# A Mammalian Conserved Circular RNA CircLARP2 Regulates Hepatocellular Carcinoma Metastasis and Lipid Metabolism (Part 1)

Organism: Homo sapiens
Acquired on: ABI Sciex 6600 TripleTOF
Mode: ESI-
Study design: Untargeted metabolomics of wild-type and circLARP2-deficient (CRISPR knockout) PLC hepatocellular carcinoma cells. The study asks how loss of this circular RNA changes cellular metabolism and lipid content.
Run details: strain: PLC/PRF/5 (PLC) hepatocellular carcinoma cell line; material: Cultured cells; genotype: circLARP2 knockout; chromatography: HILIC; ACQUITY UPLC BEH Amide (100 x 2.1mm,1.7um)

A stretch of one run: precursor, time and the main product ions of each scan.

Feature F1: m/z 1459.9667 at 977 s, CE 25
strong (>30%): 152.9961 267.2334 279.2329 281.2508 1459.9603
medium (5-30%): 113.1339 253.2169 403.2274 415.2301 826.9770

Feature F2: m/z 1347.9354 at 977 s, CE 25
strong (>30%): 78.9580 152.9960 227.2019 253.2180 255.2330 281.2492
medium (5-30%): 153.0085 389.2121 417.2413 1347.9341

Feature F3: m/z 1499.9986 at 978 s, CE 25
strong (>30%): 78.9583 152.9954 279.2342 281.2491
medium (5-30%): 327.2352 415.2280 417.2431 435.2555 697.4880 745.4855

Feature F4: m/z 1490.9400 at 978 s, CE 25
strong (>30%): 152.9953 253.2184 281.2496 1422.9484
medium (5-30%): 254.2212 282.2541 346.3245 389.2114 582.4946 829.4470

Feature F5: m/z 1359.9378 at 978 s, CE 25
strong (>30%): 78.9582 152.9955 253.2172 267.2344 389.2117
medium (5-30%): 281.2513 393.8062 756.1361 984.6954 1359.9304

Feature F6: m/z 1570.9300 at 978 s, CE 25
strong (>30%): 80.7749 86.9079 272.0053 400.5270 1332.7947

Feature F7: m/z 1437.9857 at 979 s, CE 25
strong (>30%): 78.9582 152.9954 267.2337 279.2339 281.2494 415.2274
medium (5-30%): 253.2181 403.2267 433.2378 1437.9851

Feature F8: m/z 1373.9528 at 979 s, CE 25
strong (>30%): 78.9581 152.9955 227.2020 253.2180 281.2495 389.2111
medium (5-30%): 255.2337 645.4515 671.4698 1373.9534

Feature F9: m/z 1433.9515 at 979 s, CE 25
strong (>30%): 152.9961 253.2173 267.2339 279.2340 281.2497 1433.9578
medium (5-30%): 78.9581 389.2130 415.2311 1131.7683

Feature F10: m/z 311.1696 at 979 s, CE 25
strong (>30%): 174.9559 311.1692
medium (5-30%): 146.9604 223.0406 267.0303
weak (<5%): 241.0508

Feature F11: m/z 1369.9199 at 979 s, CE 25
strong (>30%): 149.0589 152.9960 190.2362 225.7607 227.2023 253.2184 255.2336 281.2500 854.9916 1369.9022

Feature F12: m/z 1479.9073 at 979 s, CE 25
strong (>30%): 152.9948 195.1582 217.8546 252.7912 253.2185 281.2508 365.8168 371.0433 1109.5490 1421.9640

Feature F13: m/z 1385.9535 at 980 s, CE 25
strong (>30%): 78.9581 152.9953 253.2180 267.2339 281.2497 389.2115
medium (5-30%): 407.2214 657.4517 671.4705 1385.9653

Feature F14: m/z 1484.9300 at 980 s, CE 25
strong (>30%): 253.2200 281.2472 344.9468 418.9847 436.9938 891.4182 892.4178 1421.9618 1484.9208
medium (5-30%): 1413.4230

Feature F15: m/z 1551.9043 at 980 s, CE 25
strong (>30%): 168.3274 214.9083 246.2377 281.2533 288.9171 387.3448 412.9360 436.9984 504.9666 723.1988

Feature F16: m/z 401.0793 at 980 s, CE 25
strong (>30%): 215.1561 313.0999 331.1100 357.0901
medium (5-30%): 87.0037 112.9851 313.0602 330.1382

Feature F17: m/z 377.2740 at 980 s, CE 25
strong (>30%): 92.8401 96.6422 130.4779 301.9048 325.8331

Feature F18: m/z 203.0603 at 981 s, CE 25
strong (>30%): 161.0129
medium (5-30%): 99.9244 114.9380 115.9199 118.9655 157.0486 160.8923 203.0605

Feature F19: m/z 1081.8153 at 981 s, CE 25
strong (>30%): 112.9850
medium (5-30%): 141.9769 310.9181 374.4290 418.8581 924.4511

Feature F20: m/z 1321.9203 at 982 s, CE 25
strong (>30%): 140.1782 152.9960 227.2026 255.2330 375.4498 391.2249 619.4394 886.6154

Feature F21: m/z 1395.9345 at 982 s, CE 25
strong (>30%): 152.9957 227.2023 253.2177 255.2333 281.2496 1395.9320
medium (5-30%): 301.8988 389.2071 803.4236 829.4424

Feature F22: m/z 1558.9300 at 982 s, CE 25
strong (>30%): 216.8032 253.2182 281.2498 482.6055 515.1217 1422.9553
medium (5-30%): 95.7078 359.0832 1319.6400 1320.6761

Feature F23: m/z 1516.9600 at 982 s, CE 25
strong (>30%): 152.9968 215.7895 215.8093 253.2187 279.2348 281.2484 430.0637 935.3510 1175.1854 1448.9653

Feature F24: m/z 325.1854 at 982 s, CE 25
strong (>30%): 325.1846
medium (5-30%): 301.9494
weak (<5%): 245.9771 284.2736

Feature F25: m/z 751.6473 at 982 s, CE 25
strong (>30%): 149.1430 156.9821 200.1207 237.0783 301.9010 507.0399 666.0915

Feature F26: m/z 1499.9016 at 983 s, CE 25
strong (>30%): 78.9583 152.9962 253.2177 279.2331 281.2497 417.2366 800.9434
medium (5-30%): 108.0870 223.7831 325.1272

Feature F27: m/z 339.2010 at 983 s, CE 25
strong (>30%): 339.2004
weak (<5%): 218.1110 228.2195 254.2710 322.8608

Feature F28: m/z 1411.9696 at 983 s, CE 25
strong (>30%): 78.9581 152.9954 253.2182 267.2336 279.2337 281.2497 389.2119 415.2262 1411.9680
medium (5-30%): 657.4542

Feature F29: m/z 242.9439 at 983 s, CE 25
strong (>30%): 174.9559
medium (5-30%): 146.9607

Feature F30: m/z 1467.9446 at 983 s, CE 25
strong (>30%): 195.0901 260.8292 301.9470 310.9597 468.1761 587.2012 652.7354
